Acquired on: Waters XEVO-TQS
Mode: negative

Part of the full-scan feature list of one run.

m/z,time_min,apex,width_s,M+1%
245.503,1.58,6.4e6,42,-
135.776,1.58,6.1e6,29,-
136.225,1.58,4.6e6,47,-
217.208,1.63,3.4e7,53,-
217.272,1.63,3.0e7,53,-
116.699,1.63,2.2e7,47,-
117.147,1.63,2.2e7,45,-
117.211,1.63,1.8e7,45,-
116.570,1.63,1.6e7,47,-
216.439,1.63,1.4e7,55,-
117.275,1.63,8.7e6,47,-
202.100,1.63,5.5e6,50,-
201.587,1.63,5.2e6,26,-
201.011,1.63,5.1e6,55,-
217.656,1.63,4.6e6,47,-
283.400,1.63,4.6e6,53,-
116.891,1.67,2.3e7,47,-
217.336,1.67,1.7e7,55,-
116.634,1.67,1.7e7,50,-
136.033,1.67,6.8e6,37,-
202.036,1.67,5.9e6,50,-
196.914,1.67,4.8e6,24,-
159.207,1.71,6.1e6,55,-
135.520,1.71,4.9e6,24,-
174.828,1.71,4.8e6,32,-
218.040,1.71,4.8e6,58,-
217.464,1.71,4.8e6,53,-
216.631,1.76,3.0e7,58,-
61.704,1.76,1.4e7,45,-
201.971,1.76,8.0e6,24,-
201.843,1.76,6.7e6,45,-
201.715,1.76,6.6e6,18,-
99.733,1.76,5.8e6,34,-
201.651,1.76,5.7e6,50,-
174.764,1.76,5.6e6,53,-
201.907,1.76,5.4e6,50,-
175.020,1.76,5.1e6,58,-
134.816,1.76,4.7e6,34,-
219.832,1.76,4.7e6,34,-
192.753,1.76,4.6e6,13,-
